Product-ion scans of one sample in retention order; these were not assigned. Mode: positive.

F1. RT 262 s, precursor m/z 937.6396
122.059: 4
213.016: 4
373.371: 3
426.232: 3
478.229: 5
480.247: 100
481.251: 24
482.245: 19
483.243: 13
484.252: 4
615.201: 4
632.727: 3
647.613: 4
886.683: 4

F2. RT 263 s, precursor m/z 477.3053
190.091: 38
202.037: 32
215.133: 33
222.113: 32
276.867: 33
280.189: 34
284.084: 30
396.205: 30
424.342: 32
444.271: 76
462.232: 100
463.236: 30
474.245: 49
475.311: 35

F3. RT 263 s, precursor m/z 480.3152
279.187: 11
478.231: 100

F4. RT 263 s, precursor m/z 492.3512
133.982: 77
144.008: 92
195.085: 100
288.921: 97
290.894: 71
322.875: 73
332.970: 90
337.116: 82
341.870: 76
363.256: 73
390.127: 79
411.008: 90
432.512: 71
490.267: 81

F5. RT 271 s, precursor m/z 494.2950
140.141: 14
170.053: 15
214.914: 15
245.112: 15
288.921: 18
366.842: 15
381.029: 16
401.923: 15
413.267: 15
435.992: 15
477.219: 14
491.328: 18
492.213: 25
492.278: 100

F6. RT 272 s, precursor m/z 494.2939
317.082: 10
318.846: 11
320.187: 12
321.239: 14
324.099: 10
370.097: 10
371.887: 10
381.363: 11
382.872: 10
478.222: 12
478.315: 11
492.213: 15
492.281: 100
492.343: 12

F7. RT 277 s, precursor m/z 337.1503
132.986: 46
134.957: 49
179.184: 45
254.865: 45
257.978: 63
266.111: 49
281.156: 49
281.914: 70
291.170: 62
294.948: 52
297.981: 50
308.955: 55
332.194: 45
335.219: 100

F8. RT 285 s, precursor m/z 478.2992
225.099: 25
327.172: 23
327.888: 26
350.901: 28
389.886: 25
395.869: 26
400.186: 23
403.106: 30
448.279: 23
457.906: 27
462.281: 38
475.937: 25
476.220: 100
476.291: 42

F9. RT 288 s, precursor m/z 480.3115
197.072: 18
204.891: 15
216.888: 20
292.928: 16
313.206: 16
334.163: 21
342.813: 15
350.100: 16
361.203: 16
365.955: 16
403.141: 19
419.163: 18
442.353: 16
478.232: 100

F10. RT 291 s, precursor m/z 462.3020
135.065: 70
147.053: 54
185.033: 90
203.048: 55
237.163: 53
279.114: 59
354.681: 62
417.051: 61
436.707: 54
441.270: 61
443.285: 54
459.254: 61
460.251: 100
460.296: 68

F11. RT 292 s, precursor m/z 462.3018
285.238: 100

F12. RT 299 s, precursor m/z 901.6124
462.237: 100
463.241: 25
464.236: 27
465.237: 7

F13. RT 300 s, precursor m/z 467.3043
464.235: 100
465.237: 52

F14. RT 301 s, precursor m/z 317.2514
109.103: 37
151.942: 38
155.004: 36
162.974: 68
177.064: 39
240.983: 38
246.723: 35
249.108: 37
269.152: 36
277.135: 47
279.113: 81
299.195: 100
300.202: 59
315.217: 46

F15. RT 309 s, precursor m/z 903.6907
285.155: 6
390.061: 8
462.234: 100
463.239: 28
464.233: 32
465.239: 11
499.160: 7
606.268: 10
633.247: 7
636.241: 7
656.686: 7
685.008: 6
799.236: 7
824.473: 7

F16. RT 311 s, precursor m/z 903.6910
197.081: 3
308.015: 3
452.248: 4
460.991: 3
462.238: 100
463.239: 23
463.353: 4
464.236: 42
465.235: 4
465.337: 2
466.243: 4
606.294: 3
635.289: 3
780.820: 3

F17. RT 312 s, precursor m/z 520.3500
218.030: 64
294.179: 64
296.870: 73
342.839: 67
434.934: 62
435.117: 68
452.256: 89
454.888: 68
462.246: 77
480.982: 93
494.220: 66
498.495: 62
518.204: 100
518.285: 62

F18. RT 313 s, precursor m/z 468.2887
139.043: 7
165.009: 6
171.101: 7
193.086: 7
217.018: 7
230.957: 6
262.152: 10
366.428: 7
408.696: 7
425.152: 7
442.224: 8
464.983: 7
465.237: 100
466.239: 23

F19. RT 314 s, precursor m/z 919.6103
462.237: 100
463.240: 24
464.233: 28
465.236: 12
466.235: 3
478.232: 65
479.233: 16
480.230: 26
481.231: 8
482.237: 3

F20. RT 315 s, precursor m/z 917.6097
462.369: 100
463.371: 28
464.367: 30
465.370: 5
478.367: 95
479.371: 23
480.366: 29
481.368: 6

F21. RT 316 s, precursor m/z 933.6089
478.367: 100
479.371: 34
480.366: 34
481.370: 6
482.379: 3
494.343: 3

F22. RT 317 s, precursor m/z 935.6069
478.369: 100
479.372: 33
480.367: 52
481.371: 11
482.370: 2

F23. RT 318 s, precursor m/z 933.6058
478.231: 100
479.234: 19
480.229: 25
481.231: 7

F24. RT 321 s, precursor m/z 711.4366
386.950: 19
447.213: 24
448.224: 19
491.231: 21
509.293: 26
527.254: 23
547.249: 20
571.254: 22
573.267: 100
574.271: 30
575.271: 20
576.274: 28
622.764: 24
709.840: 30

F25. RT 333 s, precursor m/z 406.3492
121.102: 19
156.065: 30
182.915: 20
291.132: 19
307.131: 20
315.716: 20
333.149: 21
337.168: 21
356.667: 18
376.281: 100
377.285: 29
388.281: 91
389.291: 28
391.190: 21

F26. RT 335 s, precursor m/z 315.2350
65.069: 37
96.997: 31
106.085: 100
109.098: 32
187.081: 30
208.086: 34
254.925: 35
259.951: 31
264.153: 30
265.131: 40
283.092: 36
297.209: 34
301.133: 34
313.206: 52

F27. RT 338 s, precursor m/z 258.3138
129.089: 52
169.086: 54
198.913: 70
215.124: 54
218.934: 66
218.966: 68
224.091: 52
225.099: 54
232.014: 56
237.945: 66
240.133: 59
243.911: 58
248.042: 52
256.259: 100

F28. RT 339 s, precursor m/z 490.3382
288.914: 93
306.112: 76
308.164: 76
356.918: 77
386.026: 68
397.982: 64
401.155: 72
408.743: 83
411.359: 79
414.328: 72
442.177: 65
456.986: 64
460.204: 63
488.286: 100

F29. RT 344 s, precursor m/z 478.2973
209.026: 31
276.318: 38
312.140: 38
330.195: 32
337.176: 36
350.131: 30
369.130: 38
383.283: 31
430.516: 48
436.051: 29
436.305: 36
437.982: 31
449.094: 29
476.217: 100

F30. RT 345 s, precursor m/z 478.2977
207.088: 33
239.018: 43
301.172: 35
313.166: 34
314.148: 50
351.187: 35
362.858: 34
364.194: 33
369.157: 33
395.173: 39
413.972: 40
470.419: 34
472.061: 39
476.250: 100

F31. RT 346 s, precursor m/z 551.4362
208.063: 9
263.130: 74
264.135: 20
279.194: 12
281.139: 41
295.157: 100
296.160: 24
299.150: 10
301.176: 14
313.168: 87
314.171: 14
331.176: 12
399.159: 8
473.303: 13

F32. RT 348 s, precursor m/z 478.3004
158.060: 7
215.174: 7
262.039: 7
279.187: 7
289.156: 7
312.700: 7
324.082: 7
388.106: 7
398.134: 8
418.111: 9
429.183: 7
451.151: 7
476.252: 100
476.361: 11

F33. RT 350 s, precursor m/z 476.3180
139.050: 57
166.005: 60
200.046: 53
269.130: 60
341.202: 53
351.182: 98
374.185: 64
387.143: 57
390.833: 60
398.239: 56
404.307: 80
408.991: 81
474.305: 55
476.315: 100

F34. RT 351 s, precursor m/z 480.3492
128.019: 6
168.056: 4
301.172: 4
355.173: 4
371.164: 4
371.859: 4
374.292: 4
392.192: 6
436.289: 4
442.133: 4
451.063: 4
454.235: 4
477.258: 9
478.234: 100

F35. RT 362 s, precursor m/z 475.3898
137.062: 51
199.146: 40
239.233: 61
272.951: 39
275.109: 42
282.192: 42
288.781: 42
313.274: 100
316.329: 49
351.126: 39
351.869: 42
423.168: 45
433.056: 41
450.201: 41

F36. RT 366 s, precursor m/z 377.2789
108.953: 32
149.127: 30
161.093: 31
171.067: 32
213.090: 47
265.132: 36
279.194: 100
298.969: 31
304.137: 38
304.762: 30
329.892: 33
350.664: 32
375.208: 35
375.248: 32

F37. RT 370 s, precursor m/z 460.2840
177.126: 98
221.080: 80
229.098: 81
299.802: 98
312.039: 100
353.218: 78
355.170: 81
357.239: 89
358.316: 76
363.189: 76
396.984: 76
454.790: 98
458.265: 81
458.304: 80

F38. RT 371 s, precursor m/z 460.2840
201.035: 49
279.095: 50
281.121: 48
313.275: 68
365.230: 59
389.851: 49
394.326: 100
408.042: 55
420.724: 49
424.845: 49
442.318: 56
443.176: 64
458.304: 79
458.521: 54

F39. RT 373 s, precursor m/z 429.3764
144.063: 34
185.946: 18
226.947: 20
232.127: 21
234.788: 18
262.981: 20
282.912: 19
295.838: 25
364.332: 19
369.865: 26
380.366: 23
391.345: 20
410.325: 100
411.325: 25

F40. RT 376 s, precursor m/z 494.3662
182.036: 20
200.043: 28
224.047: 49
239.237: 52
242.056: 57
313.270: 100
314.275: 18
330.229: 18
331.286: 61
332.290: 17
366.177: 17
399.889: 17
418.318: 23
492.255: 30

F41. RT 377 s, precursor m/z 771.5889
181.130: 93
239.092: 85
260.129: 85
287.159: 89
370.187: 100
429.873: 91
448.324: 93
460.219: 93
472.170: 91
525.639: 94
655.353: 93
666.041: 89
725.996: 87
769.865: 96

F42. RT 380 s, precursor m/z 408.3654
109.024: 9
144.065: 16
186.073: 16
239.147: 9
262.252: 9
264.263: 19
370.877: 10
376.170: 9
378.300: 44
379.305: 31
380.316: 11
390.299: 100
391.304: 35
392.303: 14

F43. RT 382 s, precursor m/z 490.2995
177.113: 48
239.237: 42
288.922: 100
313.268: 57
313.338: 46
360.838: 51
365.152: 72
383.147: 59
397.163: 43
401.160: 64
413.332: 45
434.068: 48
459.041: 55
487.357: 46

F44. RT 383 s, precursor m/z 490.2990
162.027: 69
288.924: 69
313.274: 100
365.150: 57
383.158: 97
401.165: 62
424.177: 84
487.358: 60

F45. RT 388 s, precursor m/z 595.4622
140.080: 67
173.127: 80
226.953: 78
230.171: 68
243.125: 68
275.095: 83
293.048: 67
308.262: 73
336.928: 87
371.168: 78
427.045: 78
464.296: 68
509.271: 100
579.686: 85

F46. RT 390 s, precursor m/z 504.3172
137.086: 56
138.101: 55
139.088: 100
184.037: 55
186.088: 57
222.901: 73
232.087: 65
283.263: 60
297.158: 59
307.223: 56
385.843: 69
401.206: 53
419.238: 56
451.214: 65

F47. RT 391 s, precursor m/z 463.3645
148.071: 47
156.072: 45
176.999: 46
352.280: 62
359.655: 44
379.169: 50
393.458: 44
411.208: 45
421.732: 44
429.736: 44
435.416: 50
436.258: 44
451.706: 44
460.217: 100

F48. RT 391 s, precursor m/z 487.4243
149.054: 64
242.078: 92
290.184: 68
301.110: 62
310.785: 67
313.197: 65
316.117: 75
355.406: 82
360.208: 100
401.119: 72
418.872: 67
421.928: 64
459.715: 76
485.334: 83

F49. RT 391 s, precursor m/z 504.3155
142.061: 67
155.065: 100
178.956: 67
241.094: 69
261.109: 79
298.831: 59
328.877: 61
381.185: 84
381.217: 56
407.832: 59
410.933: 54
422.215: 88
452.213: 55
473.503: 55

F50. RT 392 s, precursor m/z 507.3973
139.121: 47
150.999: 49
171.061: 57
200.105: 55
243.051: 60
300.030: 46
331.155: 55
343.260: 47
370.912: 48
391.247: 50
399.192: 50
418.888: 54
421.215: 100
430.228: 51

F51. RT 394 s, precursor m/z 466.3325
127.032: 24
171.062: 19
226.152: 18
259.112: 17
313.271: 18
337.154: 26
372.900: 18
436.214: 24
436.253: 23
437.269: 30
438.269: 19
463.299: 78
464.304: 100
464.426: 16

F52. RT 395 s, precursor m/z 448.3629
185.108: 75
274.245: 80
306.191: 92
359.104: 68
369.165: 71
383.159: 70
395.258: 67
402.016: 71
406.230: 100
414.311: 79
418.291: 70
420.764: 85
445.344: 71
446.292: 71

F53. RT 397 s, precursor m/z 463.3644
156.074: 33
164.861: 33
238.871: 29
283.174: 47
307.115: 28
337.156: 35
363.827: 28
377.194: 71
382.271: 43
417.357: 28
418.305: 29
421.190: 100
422.198: 28
436.232: 32

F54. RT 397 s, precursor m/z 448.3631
221.919: 57
235.150: 60
265.777: 60
293.116: 54
341.650: 57
349.171: 61
353.663: 69
363.163: 70
390.051: 75
401.291: 64
415.306: 53
427.268: 54
445.345: 100
446.258: 59

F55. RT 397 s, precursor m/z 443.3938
121.067: 43
135.080: 39
164.072: 41
209.117: 40
227.126: 56
277.179: 37
298.855: 49
315.178: 100
316.187: 37
383.163: 40
393.675: 43
436.804: 50
441.204: 63
441.313: 48

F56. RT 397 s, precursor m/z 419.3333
149.021: 92
167.185: 90
180.025: 88
182.036: 82
184.040: 80
187.074: 75
191.089: 85
213.938: 100
239.141: 75
264.138: 98
293.135: 85
336.136: 75
390.297: 78
403.806: 100

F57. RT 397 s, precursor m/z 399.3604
144.090: 35
159.081: 29
181.127: 35
217.120: 37
258.037: 33
291.231: 27
303.082: 28
340.869: 37
345.091: 33
356.901: 35
357.149: 35
365.138: 34
380.199: 29
397.294: 100

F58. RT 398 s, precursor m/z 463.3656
133.085: 90
135.052: 47
177.110: 100
187.025: 42
188.063: 99
199.093: 49
215.086: 54
283.175: 67
337.162: 66
376.942: 49
377.193: 78
421.191: 58
455.759: 43
460.216: 42

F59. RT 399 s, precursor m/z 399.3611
103.056: 23
104.061: 28
127.149: 25
157.108: 24
186.981: 23
207.094: 22
238.068: 26
312.834: 23
313.207: 26
314.872: 23
316.120: 24
349.200: 22
353.682: 25
397.292: 100

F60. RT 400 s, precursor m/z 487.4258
217.053: 48
288.925: 54
359.204: 57
374.955: 56
428.852: 64
442.183: 56
446.869: 56
466.710: 49
468.371: 81
484.222: 48
485.341: 100

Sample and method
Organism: Cyanobacteria
Instrument: maXis
Study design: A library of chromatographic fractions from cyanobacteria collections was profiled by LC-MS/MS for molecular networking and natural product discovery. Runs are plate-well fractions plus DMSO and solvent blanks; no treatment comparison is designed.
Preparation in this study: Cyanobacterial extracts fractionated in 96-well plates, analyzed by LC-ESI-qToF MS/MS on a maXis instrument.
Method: LC-ESI-qToF MS/MS, maXis
Study: Cyanobacteria
Repository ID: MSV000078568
